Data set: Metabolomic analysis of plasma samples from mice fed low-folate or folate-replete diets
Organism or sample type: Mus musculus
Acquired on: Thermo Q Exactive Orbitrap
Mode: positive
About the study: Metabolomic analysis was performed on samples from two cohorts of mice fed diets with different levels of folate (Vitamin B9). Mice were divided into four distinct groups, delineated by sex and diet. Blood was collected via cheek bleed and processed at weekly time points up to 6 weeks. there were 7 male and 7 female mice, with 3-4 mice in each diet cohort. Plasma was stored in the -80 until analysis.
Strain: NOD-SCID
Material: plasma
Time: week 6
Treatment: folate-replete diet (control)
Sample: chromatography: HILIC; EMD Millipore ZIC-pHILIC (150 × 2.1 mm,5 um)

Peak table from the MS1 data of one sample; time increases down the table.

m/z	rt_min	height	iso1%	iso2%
87.511	7.58	8.8e4	-	-
126.091	7.59	2.8e5	-	-
870.703	7.59	1.7e5	-	-
199.181	7.59	1.2e5	-	-
217.155	7.61	6.6e5	-	-
217.118	7.61	2.7e5	-	-
84.081	7.61	1.7e5	-	-
143.082	7.61	1.6e5	-	-
107.645	7.61	1.2e5	-	-
107.657	7.61	7.8e4	-	-
971.253	7.63	3.9e5	-	-
453.234	7.63	3.1e5	-	-
878.775	7.63	2.7e5	-	-
215.175	7.63	1.3e5	-	-
200.128	7.63	1.3e5	-	-
122.081	7.65	4.4e5	-	-
871.626	7.65	4.3e5	-	-
113.035	7.65	3.6e5	-	-
877.218	7.65	2.8e5	-	-
141.066	7.65	2.2e5	-	-
763.994	7.65	1.8e5	-	-
193.095	7.65	1.5e5	-	-
968.139	7.67	9.3e5	-	-
963.691	7.67	3.0e5	-	-
968.027	7.67	2.6e5	-	-
988.704	7.67	2.2e5	-	-
182.147	7.67	2.0e5	-	-
175.058	7.67	1.9e5	-	-
166.086	7.67	1.6e5	-	-
437.133	7.67	1.5e5	-	-
95.024	7.67	1.4e5	-	-
164.071	7.67	1.3e5	-	-
107.620	7.67	1.3e5	-	-
226.045	7.69	9.7e5	11	-
797.249	7.69	7.7e5	52	-
204.063	7.69	5.0e5	-	-
173.082	7.69	4.9e5	-	-
95.049	7.69	3.8e5	-	-
834.916	7.69	3.2e5	-	-
960.693	7.69	1.8e5	-	-
965.249	7.69	1.6e5	-	-
833.585	7.69	1.2e5	-	-
107.595	7.69	1.1e5	-	-
121.065	7.71	5.6e5	-	-
966.691	7.71	3.4e5	-	-
289.139	7.71	3.4e5	-	-
963.580	7.71	2.9e5	-	-
212.109	7.71	2.4e5	-	-
260.059	7.71	2.0e5	-	-
807.276	7.71	1.9e5	-	-
107.049	7.71	1.7e5	-	-
219.134	7.73	7.4e5	-	-
144.096	7.73	5.5e5	-	-
872.126	7.73	5.3e5	-	-
91.054	7.73	4.9e5	-	-
676.128	7.73	4.3e5	-	-
137.060	7.73	3.9e5	-	-
183.078	7.73	2.7e5	-	-
223.108	7.73	2.7e5	-	-
251.054	7.73	1.9e5	-	-
134.081	7.73	1.5e5	-	-
118.065	7.75	9.0e5	-	-
969.252	7.75	6.3e5	-	-
182.073	7.75	3.8e5	-	-
794.210	7.75	3.5e5	-	-
182.089	7.75	3.3e5	-	-
212.178	7.75	2.4e5	-	-
124.039	7.75	2.2e5	-	-
129.064	7.75	2.2e5	-	-
155.071	7.75	1.3e5	-	-
256.082	7.75	1.2e5	-	-
873.229	7.77	7.4e5	-	-
872.027	7.77	7.3e5	-	-
236.073	7.77	5.9e5	-	-
871.725	7.77	5.5e5	-	-
960.580	7.77	1.6e5	-	-
171.090	7.77	1.6e5	-	-
743.641	7.79	6.1e5	-	-
90.055	7.79	2.6e5	-	-
182.091	7.79	2.3e5	-	-
129.092	7.79	2.2e5	-	-
875.331	7.81	8.9e5	-	-
826.101	7.81	4.2e5	-	-
826.379	7.81	3.2e5	-	-
874.128	7.81	3.0e5	74	-
258.145	7.81	1.4e5	-	-
972.477	7.83	3.3e5	-	-
871.525	7.85	3.9e5	-	-
123.040	7.85	2.0e5	-	-
871.926	7.87	7.2e5	-	-
971.031	7.87	6.9e5	-	-
794.299	7.87	6.4e5	-	-
971.141	7.87	6.0e5	-	-
875.030	7.87	5.8e5	123	-
973.029	7.87	4.3e5	-	-
155.043	7.87	1.8e5	-	-
708.468	7.89	7.6e5	-	-
826.212	7.89	7.5e5	-	-
875.432	7.89	6.7e5	-	-
115.050	7.89	6.5e5	-	-
871.826	7.89	5.9e5	-	-
161.092	7.89	4.7e5	-	-
144.066	7.89	3.8e5	-	-
929.239	7.89	3.6e5	-	-
743.839	7.89	3.2e5	-	-
794.572	7.89	3.1e5	-	-
826.157	7.89	3.0e5	-	-
813.683	7.89	2.1e5	-	-
162.058	7.91	1.0e6	-	-
133.061	7.91	6.4e5	-	-
646.690	7.91	4.2e5	-	-
875.730	7.91	3.9e5	-	-
291.119	7.91	3.7e5	-	-
782.780	7.93	9.9e5	-	-
743.591	7.93	8.7e5	-	-
970.030	7.93	6.1e5	-	-
874.576	7.93	4.9e5	-	-
423.183	7.93	2.4e5	-	-
927.681	7.93	2.1e5	-	-
676.037	7.95	1.0e6	-	-
675.992	7.95	9.8e5	-	-
782.832	7.95	7.5e5	-	-
873.929	7.95	6.6e5	-	-
708.277	7.97	1.0e6	-	-
972.367	7.97	4.4e5	-	-
794.116	7.97	4.0e5	-	-
780.880	7.97	1.8e5	-	-
743.541	7.99	7.7e5	-	-
676.310	7.99	5.2e5	-	-
781.147	7.99	4.0e5	-	-
929.426	7.99	3.9e5	-	-
674.946	7.99	3.8e5	-	-
218.114	7.99	3.7e5	-	-
972.807	7.99	3.6e5	-	-
646.035	7.99	2.5e5	-	-
875.132	8.01	8.3e5	56	-
874.930	8.01	7.7e5	-	-
826.267	8.01	6.2e5	-	-
826.097	8.01	5.8e5	-	-
742.240	8.01	4.7e5	74	-
969.252	8.01	4.0e5	-	-
646.646	8.01	3.9e5	-	-
871.626	8.01	2.9e5	-	-
362.138	8.01	2.6e5	-	-
301.083	8.01	2.4e5	-	-
825.934	8.01	2.4e5	-	-
102.091	8.01	2.1e5	-	-
743.840	8.03	9.4e5	-	-
676.356	8.03	5.4e5	-	-
445.165	8.03	4.3e5	-	-
871.522	8.03	2.6e5	-	-
150.058	8.03	1.6e5	-	-
708.325	8.05	9.9e5	-	-
676.173	8.05	8.8e5	-	-
874.030	8.05	5.3e5	-	-
874.694	8.05	5.1e5	-	-
929.361	8.05	5.0e5	-	-
290.160	8.05	4.9e5	-	-
215.139	8.05	3.3e5	-	-
743.443	8.05	3.0e5	-	-
245.132	8.05	2.2e5	-	-
618.181	8.05	2.1e5	-	-
315.082	8.07	7.6e5	-	-
266.111	8.07	7.3e5	-	-
743.891	8.07	6.9e5	-	-
134.081	8.07	3.0e5	-	-
144.102	8.07	3.0e5	-	-
708.182	8.09	7.5e5	-	-
826.044	8.09	6.6e5	-	-
782.937	8.09	3.6e5	-	-
874.225	8.09	3.0e5	-	-
676.492	8.09	2.6e5	-	-
708.229	8.11	9.2e5	-	-
874.753	8.11	4.9e5	-	-
742.037	8.11	4.0e5	-	-
128.954	8.11	3.5e5	-	-
706.990	8.11	3.2e5	-	-
385.129	8.11	2.5e5	-	-
708.420	8.13	8.5e5	-	-
706.894	8.13	7.4e5	-	-
708.134	8.13	6.7e5	-	-
743.492	8.13	5.7e5	-	-
676.400	8.13	4.6e5	-	-
875.929	8.13	2.5e5	-	-
288.144	8.13	2.2e5	-	-
614.181	8.13	1.4e5	-	-
136.022	8.13	1.3e5	-	-
87.399	8.13	1.2e5	-	-
646.688	8.15	4.5e5	-	-
742.339	8.15	4.3e5	-	-
825.989	8.15	4.2e5	-	-
213.123	8.15	3.5e5	-	-
344.134	8.15	2.4e5	-	-
212.109	8.15	2.2e5	-	-
675.491	8.15	2.1e5	-	-
369.351	8.15	1.6e5	-	-
313.176	8.15	1.3e5	-	-
674.716	8.17	5.1e5	-	-
646.908	8.17	4.4e5	-	-
783.042	8.17	3.4e5	-	-
303.119	8.17	1.9e5	-	-
676.264	8.19	7.9e5	-	-
708.087	8.19	4.8e5	-	-
782.517	8.19	4.2e5	-	-
794.482	8.19	2.6e5	-	-
148.097	8.21	8.1e5	-	-
197.090	8.21	7.5e5	-	-
782.885	8.21	6.3e5	-	-
112.076	8.21	3.3e5	-	-
874.870	8.21	3.2e5	-	-
972.369	8.21	2.1e5	-	-
781.356	8.21	2.0e5	-	-
782.621	8.23	6.7e5	-	-
782.673	8.23	6.7e5	-	-
645.513	8.23	4.5e5	-	-
674.808	8.23	4.3e5	-	-
707.083	8.23	2.6e5	-	-
365.174	8.23	2.3e5	-	-
173.092	8.25	8.4e5	-	-
646.733	8.25	4.1e5	-	-
781.555	8.25	2.2e5	-	-
743.841	8.27	6.3e5	-	-
794.209	8.27	5.0e5	-	-
853.558	8.27	4.4e5	-	-
803.466	8.27	3.5e5	-	-
744.682	8.27	3.5e5	-	-
853.496	8.27	3.0e5	-	-
74.024	8.27	2.4e5	-	-
674.671	8.27	2.4e5	-	-
210.017	8.27	2.1e5	-	-
204.009	8.27	1.8e5	-	-
706.989	8.29	5.2e5	-	-
706.941	8.29	3.7e5	-	-
172.067	8.29	2.6e5	-	-
794.298	8.29	2.1e5	-	-
619.785	8.29	2.0e5	-	-
675.218	8.29	1.9e5	-	-
646.775	8.31	5.8e5	-	-
674.898	8.31	4.5e5	-	-
781.250	8.31	4.3e5	-	-
803.349	8.31	3.6e5	-	-
706.846	8.33	8.1e5	-	-
826.322	8.33	3.9e5	-	-
674.763	8.33	3.7e5	-	-
742.340	8.33	3.1e5	-	-
929.302	8.33	3.0e5	-	-
741.943	8.33	2.7e5	-	-
970.031	8.33	2.5e5	-	-
213.000	8.34	4.7e5	-	-
803.408	8.34	4.4e5	-	-
675.946	8.34	3.7e5	115	-
269.111	8.34	2.4e5	-	-
743.238	8.34	2.0e5	-	-
230.102	8.34	2.0e5	-	-
405.199	8.34	1.5e5	-	-
520.274	8.36	4.2e5	58	-
706.894	8.36	4.1e5	-	-
645.426	8.36	2.3e5	-	-
184.064	8.38	5.6e5	-	-
708.515	8.38	5.5e5	-	-
750.535	8.38	4.6e5	-	-
123.040	8.38	2.0e5	-	-
676.082	8.40	9.8e5	-	-
646.822	8.40	5.9e5	-	-
646.950	8.40	5.3e5	-	-
169.036	8.40	4.2e5	-	-
889.930	8.40	4.1e5	-	-
168.077	8.40	3.6e5	-	-
742.238	8.40	3.3e5	-	-
989.035	8.40	3.0e5	-	-
741.991	8.40	2.7e5	79	-
874.518	8.40	2.3e5	-	-
70.065	8.40	1.8e5	-	-
276.144	8.42	4.7e5	-	-
348.176	8.42	3.7e5	-	-
748.388	8.42	2.5e5	-	-
803.583	8.42	2.2e5	-	-
750.582	8.42	1.9e5	-	-
645.732	8.42	1.3e5	-	-
334.139	8.44	9.7e5	18	-
247.058	8.44	5.6e5	-	-
646.689	8.44	3.0e5	-	-
106.090	8.44	2.9e5	-	-
383.203	8.44	2.6e5	-	-
781.811	8.44	2.6e5	-	-
269.040	8.44	2.5e5	-	-
988.812	8.44	2.2e5	-	-
874.928	8.44	2.0e5	-	-
339.077	8.44	2.0e5	-	-
836.608	8.44	1.6e5	-	-
107.083	8.44	1.3e5	-	-
782.726	8.46	7.1e5	-	-
743.791	8.46	6.2e5	-	-
139.050	8.46	5.8e5	-	-
106.115	8.46	1.7e5	-	-
181.033	8.48	8.6e5	-	-
271.092	8.48	6.7e5	-	-
787.861	8.48	4.0e5	-	-
203.103	8.48	3.2e5	-	-
742.136	8.48	2.1e5	-	-
203.015	8.50	1.0e6	-	-
90.055	8.50	8.9e5	-	-
259.092	8.50	6.7e5	-	-
750.201	8.50	4.6e5	-	-
346.160	8.50	3.5e5	-	-
188.103	8.50	3.4e5	-	-
744.773	8.50	3.1e5	-	-
685.143	8.50	2.8e5	-	-
929.490	8.50	2.2e5	-	-
176.128	8.50	2.0e5	-	-
329.005	8.50	1.8e5	-	-
109.101	8.50	1.3e5	-	-
262.128	8.52	6.8e5	-	-
750.487	8.52	5.0e5	-	-
826.267	8.52	4.8e5	-	-
744.680	8.52	4.1e5	-	-
750.297	8.52	3.1e5	-	-
205.118	8.52	2.6e5	-	-
803.466	8.52	2.0e5	-	-
126.091	8.52	1.7e5	-	-
782.937	8.54	5.0e5	-	-
853.618	8.54	3.5e5	-	-
803.230	8.54	2.2e5	-	-
207.124	8.54	1.7e5	-	-
148.097	8.56	1.0e6	-	-
744.728	8.56	5.1e5	-	-
317.174	8.56	4.3e5	-	-
929.426	8.56	4.0e5	-	-
788.013	8.56	3.9e5	-	-
219.027	8.56	3.1e5	-	-
233.063	8.56	2.4e5	-	-
714.512	8.56	2.0e5	-	-
400.244	8.56	1.7e5	-	-
124.897	8.56	1.4e5	-	-
212.106	8.58	7.2e5	-	-
134.081	8.58	5.6e5	-	-
669.179	8.58	4.4e5	37	-
781.863	8.58	3.8e5	-	-
782.620	8.58	3.4e5	-	-
744.632	8.58	3.0e5	-	-
929.178	8.58	2.9e5	-	-
247.140	8.58	2.9e5	-	-
829.066	8.58	2.8e5	-	-
707.085	8.58	2.1e5	-	-
743.491	8.58	1.9e5	-	-
313.176	8.58	1.5e5	-	-
212.104	8.60	6.1e5	-	-
744.535	8.60	4.4e5	-	-
212.109	8.60	3.0e5	-	-
706.847	8.60	2.7e5	-	-
781.962	8.60	2.7e5	-	-
212.085	8.62	8.6e5	-	-
212.177	8.62	3.5e5	-	-
159.051	8.62	3.3e5	-	-
264.108	8.62	3.2e5	-	-
797.315	8.62	3.0e5	-	-
750.632	8.62	2.9e5	-	-
385.003	8.62	2.5e5	-	-
716.330	8.62	2.2e5	-	-
853.431	8.62	1.9e5	-	-
369.351	8.62	1.5e5	-	-
100.076	8.62	1.5e5	-	-
313.983	8.64	3.8e5	-	-
824.598	8.64	3.7e5	-	-
169.036	8.64	2.9e5	-	-
844.311	8.64	2.6e5	-	-
212.081	8.64	2.6e5	-	-
322.107	8.64	2.4e5	-	-
829.433	8.64	1.9e5	-	-
814.629	8.64	1.3e5	-	-
380.048	8.66	8.3e5	-	-
248.113	8.66	3.5e5	-	-
787.812	8.66	3.0e5	-	-
379.052	8.66	2.3e5	-	-
822.854	8.68	3.8e5	-	-
489.123	8.68	3.3e5	-	-
929.237	8.68	3.1e5	-	-
193.134	8.68	1.3e5	-	-
829.119	8.70	3.4e5	-	-
711.068	8.73	9.8e5	-	-
715.063	8.73	9.2e5	-	-
446.053	8.73	8.4e5	-	-
444.056	8.73	8.3e5	-	-
340.047	8.73	8.1e5	-	-
336.053	8.73	5.6e5	-	-
717.059	8.73	5.5e5	-	-
448.050	8.73	5.4e5	-	-
709.071	8.73	4.3e5	-	-
285.047	8.73	3.4e5	-	-
393.050	8.73	3.1e5	-	-
391.053	8.73	2.9e5	-	-
719.056	8.73	2.6e5	-	-
503.051	8.73	2.5e5	-	-
283.050	8.73	2.2e5	-	-
162.076	8.75	1.0e6	-	-
127.039	8.75	7.2e5	-	-
333.098	8.75	6.1e5	-	-
499.057	8.75	6.1e5	-	-
497.059	8.75	5.7e5	-	-
177.043	8.75	5.1e5	-	-
